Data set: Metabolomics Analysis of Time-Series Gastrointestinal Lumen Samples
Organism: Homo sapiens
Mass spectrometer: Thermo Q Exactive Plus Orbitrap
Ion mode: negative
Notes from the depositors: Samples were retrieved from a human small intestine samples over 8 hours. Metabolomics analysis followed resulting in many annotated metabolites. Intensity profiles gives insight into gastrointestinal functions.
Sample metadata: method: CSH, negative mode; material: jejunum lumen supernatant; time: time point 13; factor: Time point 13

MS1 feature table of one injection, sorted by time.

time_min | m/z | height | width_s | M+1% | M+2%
0.05 | 137.026 | 2.1e5 | 2 | - | -
0.07 | 114.934 | 3.9e5 | 5 | - | -
0.09 | 166.031 | 1.6e5 | 18 | - | -
0.09 | 143.976 | 1.2e5 | 7 | - | -
0.10 | 125.898 | 1.5e5 | 6 | - | -
0.10 | 201.024 | 1.1e5 | 8 | - | -
0.11 | 137.026 | 2.5e5 | 5 | - | -
0.11 | 212.135 | 1.7e5 | 3 | - | -
0.11 | 118.968 | 1.1e5 | 2 | - | -
0.11 | 147.945 | 1.0e5 | 4 | - | -
0.17 | 171.137 | 1.3e5 | 3 | - | -
0.17 | 212.133 | 8.7e5 | 4 | - | -
0.17 | 114.934 | 5.2e5 | 5 | - | -
0.19 | 139.005 | 2.0e5 | 6 | - | -
0.19 | 212.096 | 1.7e5 | 4 | - | -
0.20 | 213.019 | 1.1e5 | 4 | - | -
0.21 | 211.226 | 2.0e5 | 3 | - | -
0.24 | 213.021 | 1.2e5 | 3 | - | -
0.24 | 114.934 | 6.2e5 | 5 | - | -
0.24 | 260.915 | 1.2e5 | 5 | - | -
0.26 | 135.034 | 1.8e5 | 9 | - | -
0.26 | 213.135 | 1.2e5 | 7 | - | -
0.26 | 211.223 | 1.4e5 | 5 | - | -
0.26 | 160.867 | 1.3e5 | 2 | - | -
0.27 | 336.897 | 9.2e4 | 4 | - | -
0.28 | 212.127 | 8.4e5 | 3 | 12 | -
0.28 | 212.926 | 2.6e5 | 4 | - | -
0.28 | 137.026 | 2.6e5 | 11 | - | -
0.28 | 213.019 | 1.1e5 | 2 | - | -
0.28 | 336.963 | 9.4e4 | 3 | - | -
0.29 | 203.944 | 1.3e5 | 6 | - | -
0.30 | 114.934 | 6.9e5 | 4 | - | -
0.30 | 158.869 | 1.6e5 | 7 | - | -
0.32 | 147.945 | 1.4e5 | 9 | - | -
0.32 | 234.870 | 9.9e4 | 2 | - | -
0.33 | 149.943 | 9.5e4 | 5 | - | -
0.34 | 212.014 | 8.4e5 | 4 | - | -
0.34 | 212.055 | 2.9e5 | 3 | - | -
0.34 | 116.971 | 2.0e5 | 4 | - | -
0.35 | 369.239 | 2.0e5 | 8 | - | -
0.36 | 132.866 | 3.5e5 | 2 | - | -
0.36 | 198.953 | 2.1e5 | 1 | - | -
0.36 | 238.910 | 1.7e5 | 1 | - | -
0.36 | 213.134 | 1.4e5 | 9 | - | -
0.36 | 169.832 | 1.3e5 | 2 | - | -
0.36 | 333.027 | 9.1e5 | 2 | - | -
0.36 | 123.900 | 7.6e5 | 11 | - | -
0.36 | 258.006 | 7.5e5 | 1 | - | -
0.36 | 246.006 | 7.1e5 | 2 | - | -
0.36 | 241.118 | 5.2e5 | 2 | - | -
0.36 | 197.030 | 4.8e5 | 2 | - | -
0.36 | 134.893 | 4.4e5 | 2 | - | -
0.36 | 125.898 | 4.2e5 | 5 | - | -
0.36 | 366.081 | 3.0e5 | 2 | - | -
0.36 | 409.112 | 2.9e5 | 1 | - | -
0.36 | 195.051 | 2.1e5 | 2 | - | -
0.36 | 213.021 | 1.1e5 | 5 | - | -
0.37 | 195.809 | 8.6e5 | 2 | - | -
0.37 | 433.112 | 8.5e5 | 2 | - | -
0.37 | 373.022 | 7.0e5 | 2 | - | -
0.37 | 199.803 | 5.4e5 | 2 | - | -
0.37 | 277.001 | 5.1e5 | 2 | - | -
0.37 | 293.065 | 5.0e5 | 3 | - | -
0.37 | 209.044 | 5.0e5 | 2 | - | -
0.37 | 237.039 | 4.3e5 | 2 | - | -
0.37 | 251.055 | 4.3e5 | 2 | - | -
0.37 | 223.059 | 4.0e5 | 2 | - | -
0.37 | 253.070 | 3.6e5 | 2 | - | -
0.37 | 239.055 | 3.5e5 | 2 | - | -
0.37 | 305.065 | 2.7e5 | 2 | - | -
0.37 | 197.044 | 2.5e5 | 2 | - | -
0.37 | 165.018 | 2.5e5 | 3 | - | -
0.37 | 431.096 | 2.3e5 | 5 | - | -
0.37 | 185.044 | 2.2e5 | 2 | - | -
0.37 | 291.050 | 2.0e5 | 2 | - | -
0.37 | 367.066 | 9.4e4 | 4 | - | -
0.38 | 437.143 | 9.4e5 | 2 | - | -
0.38 | 193.049 | 8.0e5 | 2 | - | -
0.38 | 277.070 | 7.7e5 | 2 | - | -
0.38 | 325.037 | 7.2e5 | 2 | - | -
0.38 | 303.016 | 6.8e5 | 2 | - | -
0.38 | 299.021 | 6.2e5 | 2 | - | -
0.38 | 289.001 | 6.0e5 | 2 | - | -
0.38 | 457.042 | 5.1e5 | 2 | - | -
0.38 | 153.017 | 5.1e5 | 2 | - | -
0.38 | 176.038 | 4.8e5 | 3 | - | -
0.38 | 313.001 | 4.5e5 | 2 | - | -
0.38 | 539.136 | 4.4e5 | 3 | - | -
0.38 | 233.011 | 4.4e5 | 2 | - | -
0.38 | 151.038 | 4.3e5 | 2 | - | -
0.38 | 275.112 | 3.9e5 | 2 | - | -
0.38 | 221.044 | 3.8e5 | 2 | - | -
0.38 | 125.899 | 3.6e5 | 1 | - | -
0.38 | 279.086 | 3.5e5 | 2 | - | -
0.38 | 265.070 | 3.4e5 | 2 | - | -
0.38 | 275.022 | 3.3e5 | 2 | - | -
0.38 | 351.016 | 3.1e5 | 2 | - | -
0.38 | 239.996 | 3.0e5 | 2 | - | -
0.38 | 301.070 | 3.0e5 | 3 | - | -
0.38 | 247.059 | 2.9e5 | 2 | - | -
0.38 | 181.049 | 2.9e5 | 2 | - | -
0.38 | 291.086 | 2.8e5 | 3 | - | -
0.38 | 163.038 | 2.8e5 | 2 | - | -
0.38 | 249.075 | 2.8e5 | 3 | - | -
0.38 | 367.011 | 2.7e5 | 2 | - | -
0.38 | 345.096 | 2.4e5 | 2 | - | -
0.38 | 233.044 | 2.4e5 | 2 | - | -
0.38 | 211.060 | 2.3e5 | 3 | - | -
0.38 | 173.080 | 2.1e5 | 2 | - | -
0.38 | 125.023 | 2.0e5 | 3 | - | -
0.38 | 343.080 | 2.0e5 | 3 | - | -
0.38 | 329.064 | 2.0e5 | 4 | - | -
0.38 | 127.895 | 1.3e5 | 5 | - | -
0.38 | 214.063 | 1.3e5 | 5 | - | -
0.38 | 207.065 | 9.3e4 | 3 | - | -
0.38 | 413.162 | 8.5e5 | 1 | - | -
0.38 | 186.112 | 8.3e5 | 2 | - | -
0.38 | 323.021 | 8.1e5 | 2 | - | -
0.38 | 157.085 | 8.1e5 | 4 | - | -
0.38 | 116.075 | 7.7e5 | 2 | - | -
0.38 | 243.170 | 7.6e5 | 2 | - | -
0.38 | 271.027 | 7.2e5 | 2 | - | -
0.38 | 437.053 | 6.7e5 | 2 | - | -
0.38 | 295.026 | 6.4e5 | 2 | - | -
0.38 | 610.356 | 6.3e5 | 2 | - | -
0.38 | 551.302 | 5.7e5 | 2 | - | -
0.38 | 229.016 | 5.6e5 | 2 | - | -
0.38 | 313.037 | 5.2e5 | 1 | - | -
0.38 | 329.032 | 5.0e5 | 2 | - | -
0.38 | 187.096 | 5.0e5 | 4 | - | -
0.38 | 311.021 | 5.0e5 | 2 | - | -
0.38 | 327.016 | 3.7e5 | 2 | - | -
0.38 | 331.080 | 2.9e5 | 4 | - | -
0.38 | 347.075 | 2.5e5 | 4 | - | -
0.38 | 165.054 | 2.4e5 | 3 | - | -
0.38 | 415.304 | 2.3e5 | 4 | - | -
0.38 | 137.022 | 1.5e5 | 5 | - | -
0.38 | 385.091 | 1.5e5 | 5 | - | -
0.38 | 167.033 | 1.5e5 | 3 | - | -
0.38 | 359.075 | 1.4e5 | 4 | - | -
0.38 | 201.123 | 1.2e5 | 2 | - | -
0.38 | 375.106 | 1.0e5 | 4 | - | -
0.39 | 556.328 | 6.9e5 | 2 | - | -
0.39 | 116.933 | 6.4e5 | 15 | - | -
0.39 | 261.123 | 6.1e5 | 3 | - | -
0.39 | 124.572 | 6.0e5 | 2 | - | -
0.39 | 293.175 | 3.7e5 | 3 | - | -
0.39 | 124.574 | 3.1e5 | 2 | - | -
0.39 | 143.106 | 2.6e5 | 3 | - | -
0.39 | 145.012 | 9.6e4 | 3 | - | -
0.40 | 114.934 | 9.1e5 | 12 | - | -
0.40 | 790.421 | 8.9e5 | 1 | - | -
0.40 | 628.367 | 8.5e5 | 3 | - | -
0.40 | 311.167 | 8.3e5 | 2 | - | -
0.40 | 465.101 | 7.7e5 | 2 | - | -
0.40 | 806.414 | 7.0e5 | 2 | - | -
0.40 | 368.133 | 6.4e5 | 2 | - | -
0.40 | 227.054 | 5.9e5 | 3 | - | -
0.40 | 205.051 | 4.5e5 | 2 | - | -
0.40 | 727.352 | 4.0e5 | 2 | - | -
0.40 | 293.086 | 3.9e5 | 2 | - | -
0.40 | 381.079 | 3.6e5 | 3 | - | -
0.40 | 289.069 | 3.3e5 | 4 | - | -
0.40 | 541.134 | 3.2e5 | 4 | - | -
0.41 | 361.092 | 9.4e5 | 2 | - | -
0.41 | 181.070 | 9.0e5 | 2 | - | -
0.41 | 495.091 | 8.7e5 | 2 | - | -
0.41 | 119.033 | 8.6e5 | 2 | - | -
0.41 | 267.107 | 7.5e5 | 2 | - | -
0.41 | 151.024 | 7.4e5 | 2 | - | -
0.41 | 471.127 | 7.3e5 | 2 | - | -
0.41 | 467.117 | 7.2e5 | 2 | - | -
0.41 | 337.112 | 7.0e5 | 2 | - | -
0.41 | 227.138 | 6.8e5 | 4 | - | -
0.41 | 221.065 | 6.3e5 | 2 | - | -
0.41 | 131.033 | 6.1e5 | 2 | - | -
0.41 | 497.128 | 6.0e5 | 2 | - | -
0.41 | 209.021 | 5.7e5 | 2 | - | -
0.41 | 341.063 | 5.7e5 | 3 | - | -
0.41 | 305.086 | 5.2e5 | 2 | - | -
0.41 | 223.081 | 4.5e5 | 2 | - | -
0.41 | 269.065 | 4.4e5 | 3 | - | -
0.41 | 263.076 | 4.0e5 | 2 | - | -
0.41 | 241.081 | 4.0e5 | 2 | - | -
0.41 | 149.044 | 3.6e5 | 2 | - | -
0.41 | 377.271 | 3.5e5 | 3 | - | -
0.41 | 313.068 | 3.3e5 | 2 | - | -
0.41 | 299.053 | 3.2e5 | 3 | - | -
0.41 | 485.106 | 3.0e5 | 4 | - | -
0.41 | 242.050 | 2.8e5 | 2 | - | -
0.41 | 351.070 | 2.6e5 | 3 | - | -
0.41 | 499.122 | 2.4e5 | 4 | - | -
0.41 | 163.059 | 1.3e5 | 2 | - | -
0.41 | 463.122 | 1.3e5 | 2 | - | -
0.41 | 405.117 | 1.1e5 | 2 | - | -
0.41 | 147.028 | 1.1e5 | 3 | - | -
0.41 | 257.065 | 1.0e5 | 4 | - | -
0.41 | 161.023 | 9.1e5 | 3 | - | -
0.41 | 467.096 | 8.3e5 | 3 | - | -
0.41 | 269.086 | 8.3e5 | 2 | - | -
0.41 | 323.076 | 7.8e5 | 2 | - | -
0.41 | 341.086 | 5.8e5 | 3 | - | -
0.41 | 145.060 | 5.1e5 | 2 | - | -
0.41 | 355.102 | 5.0e5 | 2 | - | -
0.41 | 349.055 | 4.8e5 | 3 | - | -
0.41 | 377.097 | 4.4e5 | 4 | - | -
0.41 | 225.060 | 4.4e5 | 3 | - | -
0.41 | 197.066 | 3.9e5 | 2 | - | -
0.41 | 319.081 | 3.8e5 | 5 | - | -
0.41 | 483.128 | 3.1e5 | 3 | - | -
0.41 | 287.076 | 3.0e5 | 2 | - | -
0.41 | 347.096 | 2.8e5 | 2 | - | -
0.41 | 177.018 | 2.7e5 | 3 | - | -
0.41 | 271.081 | 2.6e5 | 4 | - | -
0.41 | 311.054 | 2.4e5 | 1 | - | -
0.41 | 321.096 | 2.3e5 | 4 | - | -
0.41 | 417.117 | 2.1e5 | 4 | - | -
0.41 | 358.149 | 1.9e5 | 4 | - | -
0.41 | 147.945 | 1.0e5 | 2 | - | -
0.42 | 334.092 | 6.2e5 | 2 | - | -
0.42 | 176.034 | 5.0e5 | 2 | - | -
0.42 | 211.082 | 4.0e5 | 2 | - | -
0.42 | 333.060 | 3.0e5 | 5 | - | -
0.42 | 138.986 | 1.8e5 | 2 | - | -
0.42 | 331.139 | 1.1e5 | 2 | - | -
0.43 | 223.018 | 8.4e5 | 5 | - | -
0.43 | 348.071 | 7.7e5 | 3 | - | -
0.43 | 305.022 | 6.6e5 | 2 | - | -
0.43 | 224.037 | 3.8e5 | 3 | - | -
0.43 | 199.040 | 2.4e5 | 2 | - | -
0.43 | 185.116 | 2.2e5 | 2 | - | -
0.43 | 198.058 | 1.7e5 | 3 | - | -
0.43 | 259.081 | 1.6e5 | 2 | - | -
0.44 | 240.134 | 7.9e5 | 3 | - | -
0.44 | 156.989 | 6.9e5 | 4 | - | -
0.44 | 415.101 | 5.8e5 | 4 | - | -
0.44 | 485.143 | 3.2e5 | 4 | - | -
0.44 | 353.217 | 3.2e5 | 2 | - | -
0.44 | 116.077 | 2.7e5 | 2 | - | -
0.44 | 147.043 | 2.1e5 | 5 | - | -
0.44 | 565.299 | 6.9e5 | 2 | 29 | -
0.44 | 317.065 | 6.3e5 | 3 | - | -
0.44 | 378.100 | 5.5e5 | 2 | - | -
0.44 | 497.274 | 3.4e5 | 2 | - | -
0.44 | 470.286 | 2.8e5 | 3 | - | -
0.44 | 121.028 | 2.7e5 | 3 | - | -
0.44 | 327.216 | 2.6e5 | 3 | - | -
0.44 | 539.356 | 1.4e5 | 4 | - | -
0.44 | 244.063 | 1.3e5 | 3 | - | -
0.44 | 239.091 | 1.3e5 | 4 | - | -
0.45 | 215.081 | 1.2e5 | 5 | - | -
0.46 | 124.574 | 6.3e5 | 3 | - | -
0.46 | 612.310 | 5.9e5 | 3 | - | -
0.46 | 834.371 | 5.2e5 | 2 | 29 | -
0.46 | 304.210 | 3.9e5 | 3 | - | -
0.46 | 124.822 | 3.9e5 | 2 | - | -
0.46 | 549.231 | 3.4e5 | 2 | - | -
0.47 | 512.302 | 8.9e5 | 2 | - | -
0.47 | 919.600 | 6.8e5 | 2 | - | -
0.47 | 309.169 | 3.7e5 | 2 | - | -
0.47 | 466.265 | 1.7e5 | 2 | - | -
0.47 | 124.825 | 1.7e5 | 2 | - | -
0.47 | 313.070 | 9.9e4 | 5 | - | -
0.47 | 509.310 | 7.0e5 | 2 | - | -
0.47 | 135.043 | 5.6e5 | 3 | - | -
0.47 | 144.044 | 4.2e5 | 2 | - | -
0.47 | 539.319 | 3.6e5 | 2 | - | -
0.47 | 211.226 | 1.9e5 | 10 | - | -
0.47 | 213.148 | 1.7e5 | 3 | - | -
0.48 | 315.135 | 9.5e5 | 2 | - | -
0.48 | 327.086 | 5.7e5 | 3 | - | -
0.48 | 269.081 | 2.0e5 | 2 | - | -
0.49 | 126.999 | 8.3e5 | 10 | - | -
0.49 | 555.297 | 3.0e5 | 2 | - | -
0.49 | 286.042 | 1.4e5 | 1 | - | -
0.49 | 468.099 | 1.4e5 | 3 | - | -
0.49 | 387.024 | 1.3e5 | 2 | - | -
0.49 | 467.115 | 1.1e5 | 3 | - | -
0.50 | 215.031 | 4.2e5 | 6 | - | -
0.50 | 311.055 | 3.7e5 | 8 | - | -
0.50 | 177.054 | 3.4e5 | 1 | - | -
0.50 | 350.086 | 3.3e5 | 4 | - | -
0.50 | 176.034 | 2.2e5 | 4 | - | -
0.50 | 212.096 | 1.9e5 | 12 | - | -
0.50 | 278.045 | 1.7e5 | 2 | - | -
0.50 | 190.013 | 1.2e5 | 1 | - | -
0.50 | 207.028 | 1.2e5 | 4 | - | -
0.50 | 118.028 | 1.2e5 | 5 | - | -
0.50 | 217.028 | 1.1e5 | 2 | - | -
0.50 | 190.997 | 9.8e4 | 3 | - | -
0.51 | 407.278 | 9.3e5 | 2 | - | -
0.51 | 398.071 | 5.4e5 | 7 | - | -
0.51 | 191.054 | 4.3e5 | 16 | - | -
0.51 | 352.102 | 3.1e5 | 11 | - | -
0.51 | 513.286 | 2.8e5 | 2 | - | -
0.51 | 341.086 | 2.5e5 | 8 | - | -
0.51 | 135.034 | 2.1e5 | 15 | - | -
0.51 | 480.277 | 1.9e5 | 2 | - | -
0.51 | 505.089 | 1.3e5 | 2 | - | -
0.51 | 373.049 | 1.3e5 | 2 | - | -
0.51 | 328.089 | 1.2e5 | 2 | - | -
0.51 | 358.149 | 1.2e5 | 2 | - | -
0.51 | 495.057 | 1.2e5 | 2 | - | -
0.51 | 373.008 | 1.1e5 | 3 | - | -
0.51 | 301.070 | 1.0e5 | 3 | - | -
0.51 | 116.024 | 1.0e5 | 2 | - | -
0.51 | 265.049 | 9.5e4 | 2 | - | -
0.51 | 313.237 | 5.0e5 | 2 | - | -
0.51 | 273.076 | 2.3e5 | 3 | - | -
0.51 | 239.127 | 1.5e5 | 2 | - | -
0.51 | 299.005 | 1.2e5 | 4 | - | -
0.51 | 241.179 | 1.2e5 | 6 | - | -
0.51 | 497.127 | 1.1e5 | 2 | - | -
0.51 | 395.096 | 9.8e4 | 7 | - | -
0.52 | 313.118 | 9.0e5 | 3 | 15 | -
0.52 | 167.060 | 3.4e5 | 2 | - | -
0.52 | 309.206 | 2.0e5 | 3 | - | -
0.52 | 492.276 | 1.8e5 | 2 | - | -
0.52 | 148.111 | 1.3e5 | 3 | - | -
0.52 | 355.102 | 1.0e5 | 5 | - | -
0.52 | 549.325 | 9.6e4 | 2 | - | -
0.53 | 538.318 | 4.8e5 | 2 | - | -
0.53 | 549.286 | 3.6e5 | 2 | - | -
0.53 | 631.382 | 3.0e5 | 3 | 42 | -
0.53 | 351.071 | 1.1e5 | 6 | - | -
0.53 | 147.945 | 1.0e5 | 4 | - | -
0.54 | 143.106 | 4.1e5 | 3 | - | -
0.54 | 495.276 | 1.3e5 | 2 | - | -
0.54 | 329.084 | 8.4e5 | 2 | 23 | -
0.54 | 494.292 | 4.9e5 | 2 | - | -
0.54 | 177.018 | 1.3e5 | 2 | - | -
0.54 | 177.947 | 1.1e5 | 3 | - | -
0.55 | 249.148 | 4.1e5 | 2 | - | -
0.55 | 427.234 | 3.9e5 | 3 | - | -
0.55 | 375.240 | 2.3e5 | 2 | - | -
0.55 | 537.323 | 1.7e5 | 2 | - | -
0.55 | 753.388 | 1.7e5 | 3 | - | -
0.55 | 595.383 | 1.4e5 | 2 | - | -
0.56 | 143.048 | 3.1e5 | 2 | - | -
0.56 | 391.258 | 1.6e5 | 2 | - | -
0.56 | 429.232 | 1.3e5 | 2 | - | -
0.57 | 335.221 | 4.3e5 | 4 | 23 | -
0.57 | 234.919 | 3.9e5 | 14 | - | -
0.57 | 541.318 | 2.9e5 | 2 | - | -
0.57 | 577.371 | 1.9e5 | 2 | - | -
0.57 | 411.240 | 5.2e5 | 3 | - | -
0.57 | 693.367 | 3.7e5 | 3 | 56 | -
0.57 | 357.253 | 2.2e5 | 2 | - | -
0.57 | 275.164 | 1.5e5 | 2 | - | -
0.57 | 435.284 | 1.3e5 | 4 | - | -
0.57 | 413.237 | 1.3e5 | 2 | - | -
0.57 | 713.264 | 1.0e5 | 2 | - | -
0.58 | 575.308 | 2.0e5 | 2 | - | -
0.58 | 169.122 | 2.0e5 | 4 | - | -
0.58 | 268.900 | 1.1e5 | 4 | - | -
0.59 | 445.184 | 2.4e5 | 1 | - | -
0.59 | 218.005 | 1.6e5 | 6 | - | -
0.59 | 315.195 | 1.3e5 | 3 | - | -
0.59 | 135.034 | 2.0e5 | 7 | - | -
0.59 | 359.182 | 1.9e5 | 2 | - | -
0.59 | 139.005 | 1.8e5 | 5 | - | -
0.59 | 132.866 | 1.5e5 | 3 | - | -
0.59 | 539.336 | 1.2e5 | 2 | - | -
0.59 | 309.152 | 1.2e5 | 4 | - | -
0.59 | 116.971 | 1.0e5 | 5 | - | -
0.60 | 307.157 | 2.0e5 | 2 | - | -
0.60 | 539.302 | 1.1e5 | 2 | - | -
0.60 | 212.102 | 1.1e5 | 6 | - | -
0.60 | 304.209 | 1.1e5 | 4 | - | -
0.61 | 309.206 | 5.3e5 | 4 | 20 | -
0.61 | 213.021 | 1.3e5 | 9 | - | -
0.61 | 456.269 | 1.2e5 | 2 | - | -
0.61 | 364.887 | 9.5e4 | 6 | - | -
0.62 | 393.274 | 9.3e5 | 3 | 23 | -
0.62 | 375.263 | 6.1e5 | 3 | - | -
0.62 | 453.295 | 2.3e5 | 2 | - | -
0.62 | 473.111 | 9.8e4 | 2 | - | -
0.62 | 527.284 | 3.1e5 | 2 | - | -
0.62 | 198.058 | 2.0e5 | 16 | - | -
0.62 | 379.154 | 1.9e5 | 3 | - | -
0.62 | 471.116 | 1.7e5 | 2 | - | -
0.62 | 292.944 | 1.7e5 | 9 | - | -
0.62 | 433.281 | 1.6e5 | 2 | - | -
0.62 | 457.326 | 1.2e5 | 2 | - | -
0.62 | 312.897 | 1.1e5 | 1 | - | -
0.63 | 173.956 | 3.4e5 | 12 | - | -
0.63 | 531.315 | 2.4e5 | 4 | - | -
0.63 | 567.292 | 2.2e5 | 4 | 23 | -
0.63 | 423.285 | 1.9e5 | 4 | - | -
0.63 | 591.336 | 1.8e5 | 4 | - | -
0.63 | 521.328 | 1.6e5 | 2 | - | -
0.64 | 323.221 | 8.4e5 | 4 | 17 | -
0.64 | 377.280 | 7.7e5 | 4 | 32 | -
0.64 | 476.230 | 3.0e5 | 2 | - | -
0.64 | 212.092 | 2.8e5 | 31 | - | -
0.64 | 212.051 | 2.3e5 | 10 | - | -
0.64 | 358.149 | 1.3e5 | 8 | - | -
0.64 | 175.951 | 1.1e5 | 5 | - | -
0.65 | 441.331 | 3.8e5 | 2 | - | -
0.65 | 155.945 | 2.5e5 | 13 | - | -
